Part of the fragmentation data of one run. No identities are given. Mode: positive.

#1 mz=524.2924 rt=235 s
m/z 85.0283 (89)
m/z 127.0390 (41)
m/z 145.0488 (43)
m/z 398.3381 (999)
m/z 399.3414 (330)
m/z 400.3452 (53)

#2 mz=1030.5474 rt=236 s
m/z 1028.5258 (11)
m/z 1030.5472 (999)

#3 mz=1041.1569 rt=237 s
m/z 110.0702 (343)
m/z 120.0797 (245)
m/z 130.0639 (363)
m/z 136.0751 (75)
m/z 155.0790 (175)
m/z 159.0900 (608)
m/z 175.1072 (271)
m/z 233.1260 (267)
m/z 261.1204 (172)
m/z 263.1363 (90)
m/z 318.1424 (159)
m/z 324.1275 (120)
m/z 349.1586 (209)
m/z 377.1538 (597)
m/z 378.1556 (129)
m/z 420.1971 (102)
m/z 435.2198 (161)
m/z 448.1913 (352)
m/z 449.1915 (83)
m/z 563.2166 (999)
m/z 564.2191 (288)
m/z 565.2203 (76)
m/z 660.2686 (105)
m/z 773.3455 (78)
m/z 990.3815 (120)
m/z 990.6291 (125)
m/z 990.8876 (116)
m/z 991.1376 (86)
m/z 997.6296 (86)
m/z 1022.1476 (90)
m/z 1022.3997 (111)
m/z 1022.6498 (102)
m/z 1022.9026 (78)
m/z 1036.6492 (83)
m/z 1036.8987 (87)
m/z 1041.1586 (919)

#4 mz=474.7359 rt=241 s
m/z 98.9742 (76)
m/z 110.0680 (58)
m/z 120.0792 (45)
m/z 127.0370 (62)
m/z 129.1018 (69)
m/z 142.9999 (84)
m/z 158.9947 (80)
m/z 177.0057 (101)
m/z 201.0025 (65)
m/z 217.1317 (43)
m/z 218.1478 (62)
m/z 219.0159 (158)
m/z 225.0133 (42)
m/z 237.0252 (149)
m/z 308.6776 (155)
m/z 316.6745 (41)
m/z 317.6818 (322)
m/z 318.1887 (58)
m/z 380.7000 (335)
m/z 381.1996 (188)
m/z 389.7045 (72)
m/z 390.2018 (51)
m/z 396.3261 (159)
m/z 398.3394 (999)
m/z 399.3419 (214)
m/z 440.3449 (51)
m/z 441.3475 (41)
m/z 445.7420 (48)
m/z 455.3279 (43)

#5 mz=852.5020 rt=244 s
m/z 850.4861 (70)
m/z 852.5032 (999)

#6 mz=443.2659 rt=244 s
m/z 85.0276 (66)
m/z 398.3383 (999)
m/z 399.3413 (275)
m/z 400.3456 (53)

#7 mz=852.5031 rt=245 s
m/z 850.4871 (9)
m/z 852.5037 (999)

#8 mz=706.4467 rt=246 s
m/z 704.4341 (15)
m/z 706.4465 (999)

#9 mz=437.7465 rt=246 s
m/z 85.0288 (91)
m/z 129.0531 (70)
m/z 398.3393 (999)
m/z 399.3421 (258)
m/z 400.3432 (62)
m/z 437.7436 (154)

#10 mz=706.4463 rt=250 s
m/z 706.4467 (999)

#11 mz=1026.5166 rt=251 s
m/z 120.0793 (12)
m/z 129.0529 (12)
m/z 136.0752 (7)
m/z 147.0643 (7)
m/z 213.1652 (6)
m/z 221.1044 (14)
m/z 249.0952 (22)
m/z 271.0614 (5)
m/z 397.3073 (6)
m/z 415.3197 (14)
m/z 435.1564 (16)
m/z 869.4841 (21)
m/z 1023.4164 (5)
m/z 1023.5501 (6)
m/z 1023.6558 (18)
m/z 1023.8932 (9)
m/z 1024.1614 (11)
m/z 1024.3973 (5)
m/z 1024.5022 (18)
m/z 1026.5162 (999)

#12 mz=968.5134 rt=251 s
m/z 129.0995 (26)
m/z 138.0544 (20)
m/z 145.0470 (23)
m/z 163.0550 (19)
m/z 204.0836 (25)
m/z 217.1287 (12)
m/z 226.1473 (18)
m/z 325.1140 (18)
m/z 502.2567 (27)
m/z 964.5334 (33)
m/z 965.5535 (30)
m/z 966.5015 (68)
m/z 968.5108 (999)

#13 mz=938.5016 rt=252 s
m/z 894.5127 (46)
m/z 895.5158 (24)
m/z 896.5162 (7)
m/z 936.4799 (7)
m/z 938.5009 (999)

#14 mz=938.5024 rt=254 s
m/z 894.5120 (59)
m/z 895.5164 (30)
m/z 896.5134 (9)
m/z 938.5022 (999)

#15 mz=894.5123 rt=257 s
m/z 116.0698 (9)
m/z 129.0998 (8)
m/z 892.5017 (12)
m/z 894.5133 (999)

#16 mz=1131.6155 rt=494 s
m/z 162.0759 (168)
m/z 261.0356 (206)
m/z 262.2520 (192)
m/z 263.2540 (47)
m/z 516.4767 (444)
m/z 517.4797 (172)
m/z 518.4802 (43)
m/z 534.4875 (999)
m/z 535.4897 (372)
m/z 536.4919 (69)
m/z 598.1342 (207)
m/z 776.5010 (56)
m/z 952.5341 (111)
m/z 953.5392 (50)
m/z 1131.6125 (184)

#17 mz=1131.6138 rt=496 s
m/z 162.0754 (170)
m/z 261.0364 (199)
m/z 262.2519 (195)
m/z 263.2555 (49)
m/z 516.4760 (452)
m/z 517.4777 (182)
m/z 534.4863 (999)
m/z 535.4905 (366)
m/z 536.4973 (85)
m/z 598.1351 (215)
m/z 599.1390 (55)
m/z 776.5052 (64)
m/z 952.5349 (86)
m/z 953.5430 (56)
m/z 1131.6189 (180)

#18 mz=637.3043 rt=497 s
m/z 147.1168 (79)
m/z 239.0463 (50)
m/z 337.0228 (336)
m/z 393.0854 (411)
m/z 394.0893 (66)
m/z 469.1159 (64)
m/z 525.1794 (328)
m/z 526.1826 (106)
m/z 581.2417 (999)
m/z 582.2452 (338)
m/z 583.2485 (58)
m/z 637.3043 (347)

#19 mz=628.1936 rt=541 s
m/z 73.0480 (94)
m/z 149.0443 (75)
m/z 167.0548 (58)
m/z 207.0321 (68)
m/z 223.0627 (664)
m/z 224.0634 (155)
m/z 225.0438 (346)
m/z 226.0466 (42)
m/z 227.0413 (44)
m/z 267.0023 (77)
m/z 281.0532 (161)
m/z 285.0096 (419)
m/z 286.0075 (117)
m/z 287.0063 (51)
m/z 297.0848 (54)
m/z 299.0617 (690)
m/z 300.0646 (143)
m/z 301.0603 (114)
m/z 355.0694 (999)
m/z 356.0699 (359)
m/z 357.0667 (175)
m/z 359.0276 (308)
m/z 360.0269 (77)
m/z 361.0274 (49)
m/z 371.1001 (196)
m/z 372.1043 (43)
m/z 373.0961 (86)
m/z 429.0897 (101)

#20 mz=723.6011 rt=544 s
m/z 723.5988 (999)

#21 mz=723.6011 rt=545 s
m/z 365.1051 (48)
m/z 723.5997 (999)

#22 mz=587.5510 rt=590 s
m/z 558.0081 (50)
m/z 587.5482 (999)

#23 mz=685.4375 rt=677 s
m/z 685.4352 (999)

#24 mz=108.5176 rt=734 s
m/z 57.9364 (770)
m/z 87.0064 (303)
m/z 88.0033 (384)
m/z 97.0107 (999)
m/z 99.9482 (816)
m/z 101.9488 (355)
m/z 106.0173 (286)

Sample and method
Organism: Solanum tuberosum
Instrument: maXis
Study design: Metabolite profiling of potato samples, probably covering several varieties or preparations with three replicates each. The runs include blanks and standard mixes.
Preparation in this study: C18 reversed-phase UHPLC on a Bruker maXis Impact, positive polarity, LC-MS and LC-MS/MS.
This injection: method: C18 RP-UHPLC, positive mode, maXis Impact
Title: Food potato 2018
Tags: Food, potato
MassIVE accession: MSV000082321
